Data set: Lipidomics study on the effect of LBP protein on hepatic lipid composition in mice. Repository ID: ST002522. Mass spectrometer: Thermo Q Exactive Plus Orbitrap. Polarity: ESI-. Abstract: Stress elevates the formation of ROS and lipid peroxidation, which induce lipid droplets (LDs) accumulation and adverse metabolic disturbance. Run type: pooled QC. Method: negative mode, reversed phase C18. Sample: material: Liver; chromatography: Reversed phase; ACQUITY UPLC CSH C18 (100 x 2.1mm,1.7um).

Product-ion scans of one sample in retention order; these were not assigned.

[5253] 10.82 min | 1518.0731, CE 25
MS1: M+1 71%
large at m/z 279.231.
medium at m/z 742.538; 283.264; 280.235; 743.538; 331.262; 774.538; 327.230.
small at m/z 301.539; 284.265.

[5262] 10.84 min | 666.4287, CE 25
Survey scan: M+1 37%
large at m/z 126.903.

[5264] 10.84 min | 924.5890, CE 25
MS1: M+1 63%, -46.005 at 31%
large at m/z 112.984.
small at m/z 856.513; 279.232; 305.244; 126.902; 550.232; 120.033; 459.939; 96.958; 168.028.

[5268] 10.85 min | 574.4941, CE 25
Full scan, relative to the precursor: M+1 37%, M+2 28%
large at m/z 110.931; 125.594; 98.263; 151.322; 95.747; 137.638.

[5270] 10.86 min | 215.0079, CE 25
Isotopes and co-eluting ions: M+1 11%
large at m/z 215.008.
small at m/z 214.959.

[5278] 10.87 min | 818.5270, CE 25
large at m/z 281.247; 331.262; 758.567.
medium at m/z 750.538; 269.246; 267.231; 283.262; 295.264.
small at m/z 436.281; 303.231.

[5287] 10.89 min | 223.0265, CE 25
large at m/z 223.026.
small at m/z 179.106; 144.894; 110.938; 142.176; 96.987.

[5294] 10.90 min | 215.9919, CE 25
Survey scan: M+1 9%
large at m/z 215.992.
small at m/z 144.007.

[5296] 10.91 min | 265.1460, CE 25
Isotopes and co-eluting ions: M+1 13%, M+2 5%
large at m/z 265.146.
small at m/z 96.958.

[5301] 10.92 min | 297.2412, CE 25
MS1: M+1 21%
large at m/z 297.241.
small at m/z 160.974.

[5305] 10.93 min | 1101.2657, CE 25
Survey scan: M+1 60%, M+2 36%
large at m/z 165.039; 223.027.
medium at m/z 91.020; 149.008; 239.057; 224.027; 166.039.
small at m/z 225.024; 92.999; 167.036.

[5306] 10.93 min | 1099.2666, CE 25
large at m/z 223.026; 165.039.
medium at m/z 91.020; 149.007; 239.058.
small at m/z 223.002; 297.044; 567.281; 110.934; 633.003.

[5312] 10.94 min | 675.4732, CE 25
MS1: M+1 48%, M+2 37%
large at m/z 654.356; 329.708; 178.912; 315.246.

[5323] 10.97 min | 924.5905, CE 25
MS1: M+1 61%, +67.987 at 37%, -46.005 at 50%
large at m/z 112.984.
small at m/z 856.516; 96.958; 698.520; 305.245; 466.325; 197.207; 203.856.

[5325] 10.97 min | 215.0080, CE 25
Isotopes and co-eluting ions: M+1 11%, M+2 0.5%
large at m/z 215.008.
small at m/z 214.958.

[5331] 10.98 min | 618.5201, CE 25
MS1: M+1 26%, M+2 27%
large at m/z 301.540.
medium at m/z 288.486; 88.969; 142.536; 388.924; 265.450; 108.413.

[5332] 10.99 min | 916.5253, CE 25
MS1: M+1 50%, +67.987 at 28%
large at m/z 303.231; 780.551.
medium at m/z 297.277; 305.249; 241.010.
small at m/z 112.984; 126.904; 494.324; 311.294; 848.532.

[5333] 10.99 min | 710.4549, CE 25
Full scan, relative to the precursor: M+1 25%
large at m/z 126.903.
small at m/z 227.250; 144.883; 361.856; 164.009; 110.927; 108.988; 92.985.

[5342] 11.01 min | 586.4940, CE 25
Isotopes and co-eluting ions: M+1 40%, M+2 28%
large at m/z 586.486.
medium at m/z 515.086; 393.047.
small at m/z 243.938; 324.284; 175.824.

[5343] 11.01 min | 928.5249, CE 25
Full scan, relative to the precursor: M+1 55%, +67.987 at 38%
large at m/z 329.246; 792.550.
medium at m/z 283.262; 285.256; 480.305; 112.984.
small at m/z 860.533; 792.389; 140.010; 88.061.

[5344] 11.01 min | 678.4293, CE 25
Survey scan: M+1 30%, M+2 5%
large at m/z 126.903.
small at m/z 155.054; 115.117; 405.845; 561.737.

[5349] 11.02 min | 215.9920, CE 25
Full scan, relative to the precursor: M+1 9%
large at m/z 215.991.
small at m/z 144.007.

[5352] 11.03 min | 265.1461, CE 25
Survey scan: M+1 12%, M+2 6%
large at m/z 265.146.
small at m/z 96.958.

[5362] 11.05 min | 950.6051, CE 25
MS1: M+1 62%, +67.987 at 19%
large at m/z 112.984.
medium at m/z 882.524.
small at m/z 305.246; 331.262; 158.976; 306.869; 324.951; 371.872.

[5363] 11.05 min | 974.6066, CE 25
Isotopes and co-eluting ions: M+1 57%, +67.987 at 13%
large at m/z 112.984.
medium at m/z 174.954.
small at m/z 146.960; 770.558; 306.251; 305.245; 906.534; 172.869; 477.838; 462.906.

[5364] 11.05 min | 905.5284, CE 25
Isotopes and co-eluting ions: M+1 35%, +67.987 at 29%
large at m/z 305.246; 769.554; 306.250.
medium at m/z 283.262; 284.266; 768.548; 837.540; 112.984.
small at m/z 226.770; 480.305.

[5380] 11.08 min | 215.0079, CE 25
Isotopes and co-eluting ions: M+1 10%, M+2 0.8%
large at m/z 215.008.
small at m/z 215.056; 214.959.

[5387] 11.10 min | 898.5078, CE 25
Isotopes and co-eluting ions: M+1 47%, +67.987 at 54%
large at m/z 898.509.
medium at m/z 564.259; 112.984; 305.247; 586.242; 297.998; 435.206; 126.903; 283.262.
small at m/z 413.218.

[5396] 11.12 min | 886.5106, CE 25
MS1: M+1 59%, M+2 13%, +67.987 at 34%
large at m/z 303.231; 750.539.
medium at m/z 464.312.
small at m/z 818.532; 554.204; 259.241; 241.010; 283.263; 446.299; 112.984.

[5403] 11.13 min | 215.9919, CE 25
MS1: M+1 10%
large at m/z 215.992.
small at m/z 144.007.

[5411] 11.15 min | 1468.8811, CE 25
large at m/z 306.080; 1468.883.
medium at m/z 303.231; 281.243.

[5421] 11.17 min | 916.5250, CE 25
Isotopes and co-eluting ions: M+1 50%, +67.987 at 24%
large at m/z 303.231; 780.549.
medium at m/z 297.277; 848.536; 494.322.
small at m/z 126.903; 259.241; 112.984; 584.224; 110.923.

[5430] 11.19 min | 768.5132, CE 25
large at m/z 305.246.
medium at m/z 283.262.
small at m/z 480.306; 281.247; 126.903; 140.010; 304.234.

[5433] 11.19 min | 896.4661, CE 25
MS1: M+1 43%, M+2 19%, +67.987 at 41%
large at m/z 564.235; 804.455.
medium at m/z 536.240; 520.248; 126.903; 112.984.
small at m/z 303.232.

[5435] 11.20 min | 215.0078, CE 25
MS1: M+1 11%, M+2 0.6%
large at m/z 215.008.
small at m/z 214.959; 215.046; 215.057; 215.127.

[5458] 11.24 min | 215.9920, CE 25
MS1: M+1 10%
large at m/z 215.992.
small at m/z 144.007.

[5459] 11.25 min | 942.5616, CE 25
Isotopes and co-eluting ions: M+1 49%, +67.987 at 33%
large at m/z 112.984.
small at m/z 180.971; 746.565.

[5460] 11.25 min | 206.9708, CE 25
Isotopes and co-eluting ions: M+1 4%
large at m/z 162.981.
medium at m/z 206.971; 118.991.
small at m/z 164.893; 121.028.

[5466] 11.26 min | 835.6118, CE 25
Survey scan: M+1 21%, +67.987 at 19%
large at m/z 282.250; 281.246; 775.591; 283.259; 310.281.
medium at m/z 284.265; 774.589; 309.278; 767.541; 303.231.

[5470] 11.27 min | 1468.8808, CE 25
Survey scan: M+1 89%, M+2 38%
large at m/z 306.081.
medium at m/z 87.007; 158.044.
small at m/z 1161.791; 89.023; 113.023; 75.007; 143.033; 524.451; 218.065.

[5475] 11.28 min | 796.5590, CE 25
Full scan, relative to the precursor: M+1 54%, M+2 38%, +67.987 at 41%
large at m/z 255.231; 283.262; 746.568.
medium at m/z 508.332; 305.249.
small at m/z 281.247; 744.607; 728.542; 746.880; 150.935.

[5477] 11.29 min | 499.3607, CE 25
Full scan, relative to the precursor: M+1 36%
large at m/z 255.231; 125.095; 187.095; 499.362.
medium at m/z 243.123; 261.132.
small at m/z 168.045; 289.803; 169.086; 108.023.

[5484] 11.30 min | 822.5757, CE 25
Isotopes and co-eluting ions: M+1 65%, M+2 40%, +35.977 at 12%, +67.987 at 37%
large at m/z 281.247; 772.582.
medium at m/z 283.262.
small at m/z 309.278; 255.230; 303.231; 168.041; 770.615; 508.334; 299.224.

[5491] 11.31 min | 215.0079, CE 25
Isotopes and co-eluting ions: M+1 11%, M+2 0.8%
large at m/z 215.008.
small at m/z 215.057; 215.127; 215.047.

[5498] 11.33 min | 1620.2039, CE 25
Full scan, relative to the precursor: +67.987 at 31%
large at m/z 281.247; 772.581.
medium at m/z 770.622; 283.262; 769.621; 771.626.
small at m/z 168.041; 301.531; 773.580; 744.603.

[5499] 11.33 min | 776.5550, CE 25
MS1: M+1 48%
large at m/z 329.246; 303.231; 776.549.
medium at m/z 331.262; 464.312; 643.113.
small at m/z 283.252; 167.790; 89.949.

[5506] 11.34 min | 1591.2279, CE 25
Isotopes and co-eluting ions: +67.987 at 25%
large at m/z 743.603.
small at m/z 772.585; 281.246; 168.041; 283.262; 82.622; 803.627; 78.957; 331.264; 744.595.

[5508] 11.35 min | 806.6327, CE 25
large at m/z 255.231; 746.580; 283.262.
small at m/z 745.614; 168.041; 744.603; 508.338; 78.957; 82.951.

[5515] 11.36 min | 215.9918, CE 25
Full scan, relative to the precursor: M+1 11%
large at m/z 215.991.
small at m/z 144.007.

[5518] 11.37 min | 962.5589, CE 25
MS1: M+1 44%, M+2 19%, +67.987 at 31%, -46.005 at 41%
large at m/z 174.954.
medium at m/z 146.959.
small at m/z 916.670; 118.965; 308.137; 343.878; 189.226; 381.324; 102.131.

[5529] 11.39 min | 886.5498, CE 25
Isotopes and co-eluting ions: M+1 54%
large at m/z 327.230; 311.293; 818.565.
medium at m/z 96.958; 283.239; 886.539; 304.234; 303.230; 508.336; 305.238.

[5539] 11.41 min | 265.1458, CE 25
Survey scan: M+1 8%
large at m/z 265.146.
small at m/z 96.958.

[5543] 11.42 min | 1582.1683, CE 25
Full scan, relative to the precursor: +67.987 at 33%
large at m/z 331.262; 794.564.
medium at m/z 283.262.
small at m/z 279.231; 480.303; 332.263; 305.245; 231.492; 331.217; 795.572.

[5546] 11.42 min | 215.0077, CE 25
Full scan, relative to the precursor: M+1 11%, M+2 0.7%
large at m/z 215.008.
small at m/z 214.958.

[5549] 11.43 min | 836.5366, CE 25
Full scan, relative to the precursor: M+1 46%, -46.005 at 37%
large at m/z 305.246.
medium at m/z 283.262; 768.549; 282.249; 281.248.
small at m/z 480.306; 776.591; 775.595; 284.261; 285.268.

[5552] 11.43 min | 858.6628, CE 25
large at m/z 307.262; 798.598.
medium at m/z 283.262; 279.231.
small at m/z 281.246; 311.293; 508.337; 168.041; 309.278; 797.641.

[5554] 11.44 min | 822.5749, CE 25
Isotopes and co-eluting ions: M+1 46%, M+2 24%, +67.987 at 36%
large at m/z 281.246; 303.230.
medium at m/z 772.581; 283.261; 311.293.
small at m/z 508.337; 259.240; 357.274; 770.608; 536.370.

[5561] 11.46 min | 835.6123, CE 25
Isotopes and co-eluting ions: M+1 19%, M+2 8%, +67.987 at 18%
large at m/z 282.249; 281.246; 283.259; 775.589.
medium at m/z 284.266; 303.229; 304.235; 774.589; 767.538; 285.268.

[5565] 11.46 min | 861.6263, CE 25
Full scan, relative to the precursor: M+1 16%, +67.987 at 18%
large at m/z 308.265; 801.620; 307.262; 309.269.
medium at m/z 284.266; 283.262; 800.604; 285.268; 279.231.
small at m/z 799.605.

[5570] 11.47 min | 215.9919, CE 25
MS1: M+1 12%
large at m/z 215.992.
small at m/z 144.007.

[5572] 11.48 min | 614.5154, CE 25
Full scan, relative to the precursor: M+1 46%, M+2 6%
large at m/z 340.935; 84.584; 110.934; 120.428; 158.875; 100.453.

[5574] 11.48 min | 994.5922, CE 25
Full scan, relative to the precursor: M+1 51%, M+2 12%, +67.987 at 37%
large at m/z 112.984.
small at m/z 180.971; 229.261; 877.673; 389.408; 744.992; 144.883; 255.885; 112.864.

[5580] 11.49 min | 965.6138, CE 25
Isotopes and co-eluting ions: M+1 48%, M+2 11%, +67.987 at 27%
large at m/z 112.984.
medium at m/z 769.618; 180.971.
small at m/z 713.051; 162.142; 209.074; 332.680.

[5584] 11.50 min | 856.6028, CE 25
large at m/z 796.637; 795.634.
medium at m/z 168.041; 305.247; 78.957.
small at m/z 283.262.

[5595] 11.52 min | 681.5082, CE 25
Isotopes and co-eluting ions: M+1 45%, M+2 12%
large at m/z 279.232; 255.230.
medium at m/z 385.794; 527.398.

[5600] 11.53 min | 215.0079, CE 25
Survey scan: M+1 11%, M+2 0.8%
large at m/z 215.008.
small at m/z 215.056; 214.959; 215.127.

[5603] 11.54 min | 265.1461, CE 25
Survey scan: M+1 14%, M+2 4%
large at m/z 265.146.
small at m/z 96.958.

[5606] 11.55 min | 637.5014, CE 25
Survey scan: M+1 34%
large at m/z 301.544.
medium at m/z 146.010; 110.818; 211.616; 129.551; 245.704; 79.450; 137.248.

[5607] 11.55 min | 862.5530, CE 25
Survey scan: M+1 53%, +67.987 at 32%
large at m/z 303.231; 794.565.
medium at m/z 311.294; 331.261; 508.336.
small at m/z 279.230; 280.234; 801.616; 226.864; 259.240.

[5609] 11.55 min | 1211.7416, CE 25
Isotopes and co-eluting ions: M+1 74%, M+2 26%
large at m/z 152.994; 279.231; 433.232.
medium at m/z 305.247; 1211.744; 415.222; 78.957; 721.473; 459.249.
small at m/z 902.794.

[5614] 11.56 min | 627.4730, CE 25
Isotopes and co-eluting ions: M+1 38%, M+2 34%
large at m/z 345.866; 396.879; 460.743; 458.456; 456.004.

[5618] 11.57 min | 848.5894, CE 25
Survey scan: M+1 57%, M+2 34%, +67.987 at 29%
large at m/z 279.231; 798.596.
medium at m/z 311.293.
small at m/z 307.261; 536.372; 283.262; 327.233; 96.959; 788.625; 446.192.

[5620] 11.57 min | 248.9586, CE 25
large at m/z 112.984.
small at m/z 180.911.

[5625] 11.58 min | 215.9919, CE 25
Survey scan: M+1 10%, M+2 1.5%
large at m/z 215.991.
small at m/z 144.007.

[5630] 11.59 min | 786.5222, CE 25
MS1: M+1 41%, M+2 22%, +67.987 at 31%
large at m/z 255.231; 718.536.
medium at m/z 283.263.
small at m/z 480.309; 279.231; 786.525; 140.010; 199.141; 346.159; 229.977.

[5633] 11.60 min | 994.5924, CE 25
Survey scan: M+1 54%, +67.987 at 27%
large at m/z 112.984.
small at m/z 180.971; 279.232; 231.987; 858.523.

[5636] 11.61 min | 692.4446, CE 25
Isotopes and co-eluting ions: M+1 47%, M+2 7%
large at m/z 126.903.

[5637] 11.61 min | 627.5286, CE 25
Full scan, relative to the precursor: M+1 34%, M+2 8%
large at m/z 301.540.
medium at m/z 97.790; 82.714; 89.529; 349.586; 76.410.

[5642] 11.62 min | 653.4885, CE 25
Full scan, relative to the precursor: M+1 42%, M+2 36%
large at m/z 390.133; 81.018; 440.654; 306.103; 151.942.

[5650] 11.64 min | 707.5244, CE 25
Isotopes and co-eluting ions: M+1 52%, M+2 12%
large at m/z 279.230; 281.246.
medium at m/z 558.605; 104.141; 239.785; 235.958.

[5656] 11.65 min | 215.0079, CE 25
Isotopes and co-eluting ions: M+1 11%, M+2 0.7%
large at m/z 215.008.
small at m/z 215.057; 215.047; 214.960.

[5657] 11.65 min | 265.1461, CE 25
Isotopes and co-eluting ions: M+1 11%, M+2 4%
large at m/z 265.146.
small at m/z 96.958.

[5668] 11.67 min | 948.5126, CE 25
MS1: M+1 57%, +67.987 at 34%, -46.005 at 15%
large at m/z 281.247; 744.551.
medium at m/z 112.984; 283.262; 812.536.
small at m/z 480.307; 229.237; 876.285; 267.942.

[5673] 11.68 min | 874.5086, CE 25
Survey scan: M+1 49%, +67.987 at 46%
large at m/z 874.510.
medium at m/z 564.257; 411.202; 281.247; 297.997; 562.244.
small at m/z 283.264; 303.231; 413.217; 334.714.

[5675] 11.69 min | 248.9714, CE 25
large at m/z 248.971.
medium at m/z 112.984.
small at m/z 180.911; 126.904.

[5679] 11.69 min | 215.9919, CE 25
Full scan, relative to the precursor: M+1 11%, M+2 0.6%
large at m/z 215.991.
small at m/z 144.007.

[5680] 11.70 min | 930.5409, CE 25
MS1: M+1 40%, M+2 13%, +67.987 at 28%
large at m/z 303.231; 794.566.
medium at m/z 311.294.
small at m/z 508.338; 112.984; 862.554; 303.270; 259.241; 140.010; 490.320.

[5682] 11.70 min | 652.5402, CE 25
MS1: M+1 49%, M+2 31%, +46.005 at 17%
large at m/z 301.558; 301.516.
medium at m/z 350.629; 181.463; 95.763.

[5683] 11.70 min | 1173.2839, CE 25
large at m/z 223.026; 165.039.
medium at m/z 91.020; 239.058; 149.008; 93.000.
small at m/z 297.044; 283.317; 523.047; 515.689.

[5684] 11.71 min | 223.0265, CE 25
large at m/z 223.026.
small at m/z 179.068; 86.020.

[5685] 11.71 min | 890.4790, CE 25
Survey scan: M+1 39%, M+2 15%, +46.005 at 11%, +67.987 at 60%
large at m/z 580.231; 798.473.
medium at m/z 536.244; 578.214; 303.232; 890.484; 281.248; 552.238; 96.959; 534.227.

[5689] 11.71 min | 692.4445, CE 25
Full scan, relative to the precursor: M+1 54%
large at m/z 126.903.
small at m/z 646.524; 407.440; 336.672; 412.715; 198.833; 475.681; 159.057; 440.194; 415.866.

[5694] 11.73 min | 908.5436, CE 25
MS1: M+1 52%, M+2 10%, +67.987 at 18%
large at m/z 126.903.
small at m/z 908.551; 303.228.

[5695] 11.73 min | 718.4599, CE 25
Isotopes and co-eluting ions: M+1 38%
large at m/z 126.903.
small at m/z 255.230; 283.261.

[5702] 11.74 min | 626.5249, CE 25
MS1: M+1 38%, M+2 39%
large at m/z 370.329; 139.017; 574.023; 123.027; 595.313.

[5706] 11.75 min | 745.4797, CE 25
large at m/z 281.247.
medium at m/z 282.250; 283.262; 126.903; 284.266.
small at m/z 140.010; 480.307; 481.307; 196.036.

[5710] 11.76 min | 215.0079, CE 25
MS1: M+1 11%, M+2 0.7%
large at m/z 215.008.
small at m/z 214.960; 215.056; 214.969.

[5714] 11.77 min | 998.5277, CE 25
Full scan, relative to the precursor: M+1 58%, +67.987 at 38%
large at m/z 303.231; 794.565.
medium at m/z 112.984; 311.293; 508.338.
small at m/z 862.557; 259.241; 831.621; 883.537; 197.216.

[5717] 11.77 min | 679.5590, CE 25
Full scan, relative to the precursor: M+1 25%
large at m/z 301.534.
medium at m/z 157.209; 126.211; 237.447; 86.642; 334.040; 150.548.

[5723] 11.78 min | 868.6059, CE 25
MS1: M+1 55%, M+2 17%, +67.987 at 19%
large at m/z 112.984.
medium at m/z 331.262; 808.620.
small at m/z 96.958; 494.358.

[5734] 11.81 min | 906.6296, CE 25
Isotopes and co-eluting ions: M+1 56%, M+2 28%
large at m/z 906.629.
small at m/z 307.262; 770.568; 283.263; 96.958; 838.546; 281.246; 309.277; 112.984.

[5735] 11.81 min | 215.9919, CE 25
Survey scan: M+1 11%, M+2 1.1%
large at m/z 215.991.
small at m/z 144.007.

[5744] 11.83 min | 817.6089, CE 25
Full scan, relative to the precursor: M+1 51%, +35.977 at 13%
large at m/z 757.617.
medium at m/z 98.270; 310.283; 168.040.
small at m/z 301.529; 229.683; 87.656.

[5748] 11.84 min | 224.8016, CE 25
large at m/z 224.802.
small at m/z 126.903; 181.122.

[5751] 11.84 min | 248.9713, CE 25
large at m/z 248.971; 112.984.
small at m/z 180.911; 136.908; 180.928; 230.845; 154.973; 180.970.

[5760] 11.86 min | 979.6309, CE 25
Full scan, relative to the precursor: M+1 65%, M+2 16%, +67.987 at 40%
large at m/z 112.984.
medium at m/z 783.634.
small at m/z 180.971; 356.368; 260.854; 254.986.

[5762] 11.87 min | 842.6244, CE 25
large at m/z 842.620.
medium at m/z 806.653; 204.127; 109.055; 371.941; 222.745; 275.910.

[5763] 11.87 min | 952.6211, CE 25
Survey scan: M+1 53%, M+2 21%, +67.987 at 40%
large at m/z 112.984.
small at m/z 305.244; 208.906; 185.928; 85.887; 88.093.

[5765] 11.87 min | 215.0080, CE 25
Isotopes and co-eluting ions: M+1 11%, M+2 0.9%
large at m/z 215.008.
small at m/z 214.958.

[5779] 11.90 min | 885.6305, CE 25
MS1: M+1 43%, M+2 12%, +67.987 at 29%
large at m/z 112.984.
medium at m/z 305.246; 825.616; 306.250; 757.618; 311.294.
small at m/z 312.297; 333.279; 283.262; 334.282.

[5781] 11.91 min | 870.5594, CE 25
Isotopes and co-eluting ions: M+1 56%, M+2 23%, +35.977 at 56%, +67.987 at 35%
large at m/z 327.230; 802.571.
medium at m/z 283.241; 96.958; 492.341.
small at m/z 112.984; 474.333; 229.192; 726.943; 327.275.

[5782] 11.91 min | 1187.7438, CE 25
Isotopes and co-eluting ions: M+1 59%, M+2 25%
large at m/z 152.994; 279.231.
medium at m/z 433.236; 415.226; 1187.749; 78.957; 695.461; 435.248; 281.247.
small at m/z 280.237.

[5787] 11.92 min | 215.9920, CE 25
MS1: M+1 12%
large at m/z 215.992.
small at m/z 144.007.

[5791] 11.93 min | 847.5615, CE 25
large at m/z 281.247; 331.262; 332.265; 787.602.
medium at m/z 779.574; 297.278; 282.251; 786.602; 295.262.
small at m/z 298.282.

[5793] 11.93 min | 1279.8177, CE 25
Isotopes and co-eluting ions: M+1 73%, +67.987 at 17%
large at m/z 306.081.
medium at m/z 1279.817; 87.007; 158.044; 481.455.
small at m/z 132.877.

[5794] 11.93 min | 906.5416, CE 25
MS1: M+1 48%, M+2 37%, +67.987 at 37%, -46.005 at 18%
large at m/z 279.231; 770.566.
medium at m/z 311.293; 126.903; 838.550; 307.262.
small at m/z 112.984; 508.333; 283.261; 725.354.

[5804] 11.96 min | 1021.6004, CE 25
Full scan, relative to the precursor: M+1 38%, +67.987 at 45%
large at m/z 112.984.
medium at m/z 248.959.
small at m/z 180.971; 182.986; 144.891; 309.967.

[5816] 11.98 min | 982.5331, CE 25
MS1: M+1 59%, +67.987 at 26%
large at m/z 331.262; 778.572.
medium at m/z 112.984; 228.193; 846.553.
small at m/z 126.904; 446.307; 464.308; 142.931; 230.814.
